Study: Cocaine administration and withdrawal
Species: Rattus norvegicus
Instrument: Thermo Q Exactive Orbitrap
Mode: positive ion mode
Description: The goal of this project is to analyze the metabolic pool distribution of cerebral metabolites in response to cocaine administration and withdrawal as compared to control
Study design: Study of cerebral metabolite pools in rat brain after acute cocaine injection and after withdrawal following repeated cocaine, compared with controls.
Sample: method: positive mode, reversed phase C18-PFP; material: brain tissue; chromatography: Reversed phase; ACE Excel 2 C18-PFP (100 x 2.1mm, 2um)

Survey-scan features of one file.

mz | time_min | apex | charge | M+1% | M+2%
154.7 | 0.51 | 1.5e5 | - | - | -
308.3 | 0.53 | 6.6e4 | - | - | -
142.6 | 0.53 | 3.7e4 | - | - | -
162.3 | 0.54 | 1.4e5 | - | - | -
90.5 | 0.54 | 9.5e4 | - | - | -
184.3 | 0.54 | 6.4e4 | - | - | -
557.8 | 0.54 | 4.1e4 | - | - | -
236.9 | 0.54 | 3.9e4 | - | - | -
445.1 | 0.54 | 3.9e4 | - | - | -
160.1 | 0.54 | 3.6e4 | - | - | -
256.1 | 0.54 | 3.3e4 | - | - | -
180.0 | 0.55 | 1.3e5 | - | - | -
248.8 | 0.55 | 1.0e5 | - | - | -
262.7 | 0.55 | 6.3e4 | - | - | -
415.6 | 0.55 | 5.0e4 | - | - | -
558.8 | 0.55 | 3.8e4 | - | - | -
460.4 | 0.55 | 3.7e4 | - | - | -
628.8 | 0.55 | 3.6e4 | - | - | -
422.9 | 0.55 | 3.1e4 | - | - | -
176.9 | 0.55 | 1.3e5 | - | - | -
304.5 | 0.55 | 1.2e5 | - | - | -
194.7 | 0.55 | 1.1e5 | - | - | -
159.0 | 0.55 | 1.1e5 | - | - | -
400.5 | 0.55 | 7.3e4 | - | - | -
206.0 | 0.55 | 4.7e4 | - | - | -
431.0 | 0.55 | 4.4e4 | - | - | -
399.8 | 0.55 | 3.8e4 | - | - | -
556.5 | 0.55 | 3.6e4 | - | - | -
430.1 | 0.55 | 3.6e4 | - | - | -
439.2 | 0.55 | 3.4e4 | 1 | 47 | -
638.3 | 0.55 | 3.3e4 | - | - | -
688.3 | 0.55 | 3.2e4 | - | - | -
192.9 | 0.56 | 1.2e5 | - | - | -
149.0 | 0.56 | 1.2e5 | - | - | -
204.9 | 0.56 | 7.7e4 | - | - | -
414.7 | 0.56 | 6.6e4 | - | - | -
528.8 | 0.56 | 6.2e4 | - | - | -
260.8 | 0.56 | 6.0e4 | - | - | -
544.2 | 0.56 | 5.5e4 | - | - | -
416.6 | 0.56 | 5.1e4 | - | - | -
403.5 | 0.56 | 4.3e4 | - | - | -
487.0 | 0.56 | 4.3e4 | - | - | -
493.7 | 0.56 | 3.7e4 | - | - | -
204.2 | 0.56 | 3.7e4 | - | - | -
446.0 | 0.56 | 3.6e4 | - | - | -
348.2 | 0.56 | 3.5e4 | - | - | -
485.3 | 0.56 | 3.4e4 | - | - | -
581.4 | 0.56 | 3.2e4 | - | - | -
565.0 | 0.56 | 3.2e4 | - | - | -
729.2 | 0.56 | 3.2e4 | - | - | -
286.7 | 0.56 | 3.2e4 | - | - | -
511.2 | 0.56 | 3.2e4 | - | - | -
254.9 | 0.56 | 3.1e4 | - | - | -
86.3 | 0.56 | 3.1e4 | - | - | -
702.8 | 0.56 | 3.1e4 | - | - | -
251.1 | 0.57 | 9.3e4 | - | - | -
161.1 | 0.57 | 7.4e4 | - | - | -
401.6 | 0.57 | 5.4e4 | - | - | -
332.2 | 0.57 | 4.9e4 | - | - | -
173.0 | 0.57 | 4.6e4 | - | - | -
478.5 | 0.57 | 4.4e4 | - | - | -
190.0 | 0.57 | 4.3e4 | - | - | -
305.6 | 0.57 | 4.2e4 | - | - | -
615.1 | 0.57 | 4.1e4 | - | - | -
413.9 | 0.57 | 4.0e4 | - | - | -
622.7 | 0.57 | 3.9e4 | - | - | -
250.0 | 0.57 | 3.6e4 | - | - | -
640.1 | 0.57 | 3.2e4 | - | - | -
547.3 | 0.57 | 3.1e4 | 1 | 56 | -
265.1 | 0.57 | 1.2e5 | - | - | -
248.0 | 0.57 | 7.3e4 | - | - | -
192.0 | 0.57 | 7.2e4 | - | - | -
402.5 | 0.57 | 6.3e4 | - | - | -
543.2 | 0.57 | 4.8e4 | - | - | -
553.6 | 0.57 | 4.3e4 | - | - | -
514.9 | 0.57 | 4.2e4 | - | - | -
332.6 | 0.57 | 4.0e4 | - | - | -
545.4 | 0.57 | 3.4e4 | - | - | -
601.2 | 0.57 | 3.4e4 | - | - | -
306.6 | 0.57 | 3.4e4 | - | - | -
638.7 | 0.57 | 3.3e4 | - | - | -
423.9 | 0.57 | 3.3e4 | - | - | -
466.7 | 0.57 | 3.2e4 | - | - | -
262.0 | 0.57 | 3.1e4 | - | - | -
482.3 | 0.57 | 3.1e4 | - | - | -
447.5 | 0.57 | 3.1e4 | - | - | -
459.3 | 0.58 | 4.6e4 | - | - | -
515.9 | 0.58 | 4.1e4 | - | - | -
579.3 | 0.58 | 3.1e4 | - | - | -
572.4 | 0.58 | 3.1e4 | - | - | -
215.2 | 0.59 | 6.3e4 | - | - | -
300.9 | 0.59 | 4.9e4 | - | - | -
302.0 | 0.59 | 4.3e4 | - | - | -
472.8 | 0.60 | 3.4e4 | - | - | -
524.6 | 0.60 | 3.3e4 | - | - | -
298.4 | 0.60 | 3.2e4 | - | - | -
478.0 | 0.60 | 3.1e4 | - | - | -
540.8 | 0.60 | 3.1e4 | - | - | -
641.3 | 0.60 | 3.0e4 | - | - | -
85.1 | 0.61 | 8.1e4 | - | - | -
712.8 | 0.61 | 4.2e4 | - | - | -
710.6 | 0.61 | 3.7e4 | - | - | -
851.0 | 0.61 | 3.7e4 | - | - | -
800.7 | 0.61 | 3.3e4 | - | - | -
970.4 | 0.61 | 3.3e4 | - | - | -
744.6 | 0.61 | 3.1e4 | - | - | -
594.8 | 0.61 | 9.8e4 | - | - | -
223.1 | 0.61 | 6.7e4 | - | - | -
698.5 | 0.61 | 6.5e4 | - | - | -
610.6 | 0.61 | 5.5e4 | - | - | -
598.5 | 0.61 | 4.3e4 | - | - | -
766.6 | 0.61 | 4.1e4 | - | - | -
868.6 | 0.61 | 3.9e4 | - | - | -
740.9 | 0.61 | 3.7e4 | - | - | -
699.9 | 0.61 | 3.6e4 | - | - | -
799.7 | 0.61 | 3.5e4 | - | - | -
924.4 | 0.61 | 3.5e4 | - | - | -
227.1 | 0.61 | 3.4e4 | - | - | -
836.9 | 0.61 | 3.3e4 | - | - | -
542.9 | 0.61 | 3.3e4 | - | - | -
972.4 | 0.61 | 3.2e4 | - | - | -
895.6 | 0.61 | 3.2e4 | 1 | 83 | -
980.5 | 0.61 | 3.2e4 | - | - | -
494.7 | 0.62 | 1.5e5 | 1 | 20 | -
290.9 | 0.62 | 1.5e5 | - | - | -
426.8 | 0.62 | 1.3e5 | - | - | -
562.7 | 0.62 | 1.3e5 | - | - | -
478.7 | 0.62 | 1.2e5 | - | - | -
662.6 | 0.62 | 9.3e4 | 1 | 46 | -
442.8 | 0.62 | 8.7e4 | - | - | -
526.8 | 0.62 | 8.5e4 | - | - | -
714.6 | 0.62 | 7.4e4 | - | - | -
374.9 | 0.62 | 7.3e4 | - | - | -
394.8 | 0.62 | 6.2e4 | - | - | -
99.1 | 0.62 | 5.8e4 | - | - | -
746.6 | 0.62 | 5.8e4 | - | - | -
284.0 | 0.62 | 5.4e4 | - | - | -
462.9 | 0.62 | 5.0e4 | - | - | -
564.7 | 0.62 | 5.0e4 | - | - | -
580.6 | 0.62 | 4.6e4 | - | - | -
458.8 | 0.62 | 4.4e4 | - | - | -
782.8 | 0.62 | 4.4e4 | - | - | -
682.0 | 0.62 | 4.3e4 | - | - | -
604.7 | 0.62 | 4.3e4 | - | - | -
781.9 | 0.62 | 4.2e4 | - | - | -
664.6 | 0.62 | 4.2e4 | - | - | -
694.3 | 0.62 | 3.9e4 | 1 | 52 | -
629.3 | 0.62 | 3.6e4 | - | - | -
875.6 | 0.62 | 3.4e4 | - | - | -
722.4 | 0.62 | 3.3e4 | - | - | -
716.8 | 0.62 | 3.3e4 | - | - | -
612.0 | 0.62 | 3.3e4 | - | - | -
444.8 | 0.62 | 3.3e4 | - | - | -
697.9 | 0.62 | 3.3e4 | - | - | -
548.8 | 0.62 | 3.3e4 | - | - | -
661.7 | 0.62 | 3.2e4 | - | - | -
794.8 | 0.62 | 3.2e4 | - | - | -
575.1 | 0.62 | 3.1e4 | - | - | -
358.9 | 0.63 | 1.5e5 | - | - | -
410.8 | 0.63 | 1.4e5 | - | - | -
326.8 | 0.63 | 1.3e5 | - | - | -
578.8 | 0.63 | 1.2e5 | 1 | 39 | -
646.7 | 0.63 | 1.1e5 | 1 | 41 | -
80.2 | 0.63 | 1.1e5 | - | - | -
171.0 | 0.63 | 9.7e4 | - | - | -
630.6 | 0.63 | 9.7e4 | 1 | 38 | -
546.7 | 0.63 | 8.2e4 | - | - | -
678.7 | 0.63 | 7.5e4 | 1 | 61 | -
109.0 | 0.63 | 6.5e4 | - | - | -
512.3 | 0.63 | 6.4e4 | - | - | -
614.7 | 0.63 | 5.9e4 | - | - | -
519.8 | 0.63 | 5.8e4 | - | - | -
587.7 | 0.63 | 5.7e4 | - | - | -
655.8 | 0.63 | 5.5e4 | 1 | 64 | -
952.3 | 0.63 | 5.4e4 | - | - | -
311.0 | 0.63 | 5.1e4 | - | - | -
596.8 | 0.63 | 5.0e4 | - | - | -
514.8 | 0.63 | 4.9e4 | - | - | -
747.8 | 0.63 | 4.9e4 | 1 | 63 | -
467.8 | 0.63 | 4.6e4 | - | - | -
866.5 | 0.63 | 4.4e4 | 1 | 64 | -
428.8 | 0.63 | 4.3e4 | - | - | -
360.8 | 0.63 | 4.3e4 | - | - | -
435.7 | 0.63 | 4.2e4 | - | - | -
984.6 | 0.63 | 4.2e4 | - | - | -
814.8 | 0.63 | 4.0e4 | - | - | -
502.9 | 0.63 | 3.9e4 | - | - | -
732.5 | 0.63 | 3.7e4 | - | - | -
344.9 | 0.63 | 3.5e4 | - | - | -
811.0 | 0.63 | 3.4e4 | - | - | -
735.8 | 0.63 | 3.3e4 | - | - | -
865.4 | 0.63 | 3.3e4 | - | - | -
720.0 | 0.63 | 3.2e4 | - | - | -
752.5 | 0.63 | 3.1e4 | - | - | -
178.2 | 0.63 | 1.3e5 | - | - | -
232.1 | 0.63 | 9.4e4 | - | - | -
512.8 | 0.63 | 7.3e4 | - | - | -
619.7 | 0.63 | 7.3e4 | 1 | 46 | -
730.2 | 0.63 | 6.5e4 | - | - | -
798.5 | 0.63 | 6.4e4 | - | - | -
